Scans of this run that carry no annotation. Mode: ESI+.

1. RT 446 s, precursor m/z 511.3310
- +++ (50-100%): 511.3381
- + (0-15%): 509.3583 508.8596 499.5717 494.7362 395.7289 385.7264 370.9801 337.2433 325.2761 299.2880 251.0443 195.1304 177.1145 158.9902 133.0856 99.1198 89.0591

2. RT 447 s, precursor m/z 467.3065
- +++ (50-100%): 467.3107
- ++ (15-50%): 464.7897 456.8195 449.4071 333.1920 204.8798 177.1116 117.0895 91.0794
- + (0-15%): 352.7180 309.2376 291.2120 233.1837 233.1670 205.0851 175.1268 136.9766 133.0849

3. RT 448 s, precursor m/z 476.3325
- +++ (50-100%): 233.1720 215.1637 157.1222 117.0902 99.0805
- ++ (15-50%): 453.2855 371.2372 291.2197 263.1606 210.0134 206.1359 177.1305 175.1324 173.1187 159.1402 115.0743 101.0970 81.0306

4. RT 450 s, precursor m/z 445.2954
- +++ (50-100%): 445.2942
- ++ (15-50%): 437.2505 367.1376 195.1325 177.1059 113.1321
- + (0-15%): 443.4857 443.3473 435.3080 434.3159 409.2913 389.2649 340.6996 261.1390 193.0351 173.1397 97.9117 89.0588

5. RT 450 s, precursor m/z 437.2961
- +++ (50-100%): 437.2977
- + (0-15%): 435.7939 435.2955 434.8178 434.7829 432.2967 430.7578 429.2651 387.2440 302.8842 249.0092 231.1947 231.0917 181.1224 115.1135 100.0455 88.0450 75.0409

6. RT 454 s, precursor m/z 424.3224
- +++ (50-100%): 175.1327 173.1528 117.0905 115.1108
- ++ (15-50%): 291.2159 233.1739 231.1950 81.0308
- + (0-15%): 369.2607 349.2582 309.2273 176.1363 174.1551 135.1012 118.0939 115.0749 101.0937 99.0817

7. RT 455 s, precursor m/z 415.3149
- +++ (50-100%): 175.1326 117.0906
- ++ (15-50%): 233.1732 173.1525 118.0930 115.1099 115.0757 101.0965
- + (0-15%): 407.2974 367.2689 349.2607 309.2235 292.2220 251.1825 234.1786 174.1592 157.1255 135.1029

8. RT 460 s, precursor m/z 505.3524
- +++ (50-100%): 157.1202 117.0898 99.0796 81.0300
- ++ (15-50%): 429.2801 349.2594 331.2493 313.1809 291.2152 233.1745 215.1639 176.1341 175.1329 158.1269 118.0806 115.0757
- + (0-15%): 169.8905 81.0534

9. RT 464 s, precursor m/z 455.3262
- +++ (50-100%): 173.1533 117.0909 115.1111
- ++ (15-50%): 233.1744 231.1952 175.1323 118.0929 116.1144 81.0316
- + (0-15%): 371.2433 369.2611 349.2605 291.2166 251.1832 214.1532 174.1632 135.1019 101.0955

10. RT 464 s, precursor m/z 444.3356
- +++ (50-100%): 175.1331 117.0911
- ++ (15-50%): 233.1751 176.1351 173.1529 118.0949 115.1113
- + (0-15%): 349.2657 291.2161 251.1853 234.1776 157.1228 135.1012 117.1405 116.1366 116.1160 115.0750 99.0815

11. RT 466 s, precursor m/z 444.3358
- +++ (50-100%): 175.1331 117.0908
- ++ (15-50%): 233.1745 173.1551 115.1109
- + (0-15%): 349.2568 309.2271 292.2240 291.2170 251.1852 234.1775 176.1342 174.1573 135.0985 118.0952 115.0755 101.0958 87.0464

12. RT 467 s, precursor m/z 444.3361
- +++ (50-100%): 175.1329 117.0910 115.1112
- ++ (15-50%): 233.1751 173.1534 101.0958
- + (0-15%): 425.3096 367.2660 349.2615 291.2159 251.1820 234.1784 176.1339 173.1171 118.0943 116.1148 115.0750 99.0808

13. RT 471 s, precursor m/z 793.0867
- +++ (50-100%): 175.1324 173.1525 117.0904 115.1112
- ++ (15-50%): 291.2180 233.1768 231.1961 174.1555 118.0944 115.0758
- + (0-15%): 639.4590 581.4138 523.3829 465.3419 407.3007 349.2604 176.1387 101.0967

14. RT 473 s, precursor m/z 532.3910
- +++ (50-100%): 157.1217 117.0905
- ++ (15-50%): 349.2532 233.1744 175.1321 158.1268 115.0747 101.0951 99.0803
- + (0-15%): 487.3217 429.2821 353.2280 293.2000 215.1646 173.1531 115.1103 100.0819 81.0312

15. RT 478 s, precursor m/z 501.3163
- +++ (50-100%): 501.3169 249.0601 247.0547 191.0241 175.1335 173.1532 115.1117
- ++ (15-50%): 429.2878 425.1794 367.1457 324.7287 307.1031 305.0915 210.0165 209.0323 193.0130 189.0057 117.0896

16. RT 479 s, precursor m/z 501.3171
- +++ (50-100%): 501.3135
- ++ (15-50%): 481.2292 311.1153 305.1082 305.0820 290.0537 252.0636 251.1822 249.0649 249.0326 247.0452 232.0543 231.0524 211.0277 209.0317 191.0184 175.1323 115.1122

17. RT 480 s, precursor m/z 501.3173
- +++ (50-100%): 501.3163 173.1552
- ++ (15-50%): 481.2347 307.1035 305.0881 251.0407 249.0630 247.0486 245.0376 233.0458 211.0280 191.0222 191.0014 189.0072 174.0741 161.0160 117.0950 115.0788

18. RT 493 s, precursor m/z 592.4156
- +++ (50-100%): 157.1219 117.0905
- ++ (15-50%): 487.3252 429.2904 349.2594 291.2148 273.2076 233.1755 215.1634 175.1308 115.0760 101.0932 99.0795 81.0315
- + (0-15%): 411.2707 331.2536 309.2309 216.1662

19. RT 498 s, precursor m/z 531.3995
- +++ (50-100%): 175.1334 117.0911 115.1119
- ++ (15-50%): 233.1738 173.1532 115.0755
- + (0-15%): 407.2995 349.2579 291.2158 251.1839 176.1380 174.1569 159.1379 135.1040 118.0951 116.1156 101.0953 99.0802

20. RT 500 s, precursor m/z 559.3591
- +++ (50-100%): 559.3641 117.0919 115.1125
- ++ (15-50%): 557.8550 367.1385 365.1484 363.1390 348.6983 307.1081 305.0905 249.0649 247.0497 233.1753 215.0223 209.0084 191.0197 174.0772 173.1532

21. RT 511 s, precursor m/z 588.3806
- +++ (50-100%): 588.3775 173.1532
- ++ (15-50%): 407.3036 365.1483 347.2844 307.1051 291.2132 247.0476 231.1615 222.0278 209.0290 207.0152 203.0876 189.0043 175.1318 117.0893 115.1113 101.0961

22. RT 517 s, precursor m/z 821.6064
- +++ (50-100%): 173.1528 117.0900 115.1110
- ++ (15-50%): 291.2138 233.1730 231.1959 175.1322 115.0745
- + (0-15%): 581.4254 407.3016 289.2349 234.1809 232.1980 191.1640 176.1350 174.1594 173.1183 101.0956

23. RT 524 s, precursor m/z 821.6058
- +++ (50-100%): 175.1315 173.1524 117.0912 115.1122
- ++ (15-50%): 291.2177 233.1744 231.1946 115.0736 101.0949
- + (0-15%): 639.4799 465.3435 407.2943 349.2557 249.2021 174.1548 157.1201 118.0932 116.1164

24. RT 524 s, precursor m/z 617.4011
- +++ (50-100%): 617.4072 173.1522 117.0905 115.1130
- ++ (15-50%): 615.0435 614.4376 613.9722 613.4383 546.4037 541.3878 349.2527 307.1004 261.1328 247.0431 231.1973 177.1452 175.1328 174.0740

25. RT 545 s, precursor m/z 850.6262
- +++ (50-100%): 233.1741 173.1529 117.0916
- ++ (15-50%): 349.2584 291.2202 231.1960 175.1330 115.1110
- + (0-15%): 670.4680 669.4659 465.3390 407.3029 292.2186 159.1382 118.0944 116.1156 115.0749 99.0799

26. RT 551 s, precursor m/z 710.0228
- +++ (50-100%): 706.4767 173.1541
- ++ (15-50%): 710.0276 707.9701 707.4626 706.9733 706.9297 653.3917 484.3651 469.2225 445.3088 367.2798 313.2660 305.0863 233.1742 231.1963 175.1216 115.1125

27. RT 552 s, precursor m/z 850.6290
- +++ (50-100%): 175.1311 173.1532 117.0914
- ++ (15-50%): 465.3434 349.2505 291.2256 291.1949 234.2117 234.1751 233.1731 229.1225 177.1467 174.1542 119.0954 118.0978 117.1410 115.1108 115.0767

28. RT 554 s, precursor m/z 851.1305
- +++ (50-100%): 175.1311 173.1527 117.0909 115.1110
- ++ (15-50%): 698.5070 349.2628 308.2034 251.1856 234.1764 233.1751 232.2225 231.1929 189.1509 175.0976 173.1223 156.9498 116.1129 101.1041

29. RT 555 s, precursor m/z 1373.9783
- +++ (50-100%): 1373.9791
- ++ (15-50%): 1347.8761 1095.8965 695.4727 655.3563 347.1255 116.1170
- + (0-15%): 1371.0640 1370.0294 1359.7611 1352.7498 1237.7456 698.5010 689.9221 309.2248 173.1554

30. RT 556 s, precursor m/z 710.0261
- +++ (50-100%): 710.0249 707.4702 173.1540 115.1098
- ++ (15-50%): 707.9631 706.9698 706.5000 706.4594 699.0637 463.3724 336.0870 249.2068 231.1945 175.1304 174.1549 137.1020 117.0911 115.0721

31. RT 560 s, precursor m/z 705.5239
- +++ (50-100%): 175.1322 173.1537 117.0899 115.1110
- ++ (15-50%): 291.2159 233.1749 231.1943 115.0760 101.0959
- + (0-15%): 581.4288 349.2578 234.1769 174.1564 157.1211 135.0991 118.0958 116.1163 99.0788

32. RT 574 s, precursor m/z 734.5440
- +++ (50-100%): 175.1316 173.1535 117.0905 115.1103
- ++ (15-50%): 425.3094 349.2607 291.2157 233.1742 231.1965 115.0747
- + (0-15%): 523.3816 234.1741 176.1335 174.1564 159.1346 119.0973 116.1133 101.0950

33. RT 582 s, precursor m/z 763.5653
- +++ (50-100%): 175.1328 173.1536 117.0899 115.1105
- ++ (15-50%): 715.5178 523.3959 407.3024 349.2543 292.2162 291.2153 233.1740 231.1920 176.1392 173.1254
- + (0-15%): 217.1759 159.1413 115.0738 97.0622

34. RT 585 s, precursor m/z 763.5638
- +++ (50-100%): 233.1750 175.1328 173.1537 117.0901
- ++ (15-50%): 349.2605 291.2165 231.1982 174.1549 115.1113 115.0751
- + (0-15%): 465.3426 425.3176 407.2981 347.2442 289.2381 173.1126 119.0930 117.1395

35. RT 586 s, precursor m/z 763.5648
- +++ (50-100%): 233.1751 175.1326 173.1532 117.0907 115.1108
- ++ (15-50%): 349.2573 291.2159 231.1958 115.0754
- + (0-15%): 581.4236 407.2980 292.2183 234.1805 231.1608 176.1365 174.1565 159.1356 118.0939

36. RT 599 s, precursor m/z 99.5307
- +++ (50-100%): 88.0230
- ++ (15-50%): 98.0084 97.0269 97.0075 90.0085 88.0043 87.0035 79.0159
- + (0-15%): 98.0261 81.9991

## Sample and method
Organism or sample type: Homo sapiens
Instrument: maXis
Preparation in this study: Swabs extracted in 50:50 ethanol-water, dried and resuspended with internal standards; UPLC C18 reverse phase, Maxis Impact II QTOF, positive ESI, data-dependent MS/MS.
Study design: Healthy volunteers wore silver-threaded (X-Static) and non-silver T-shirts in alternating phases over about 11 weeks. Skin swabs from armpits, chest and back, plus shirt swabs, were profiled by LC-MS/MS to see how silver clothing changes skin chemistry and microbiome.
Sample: method: reverse phase C18, positive ESI, Maxis Impact II; clinical group: healthy; material: skin swab, armpit; time: Week 5
Project: Lululemon clothes study
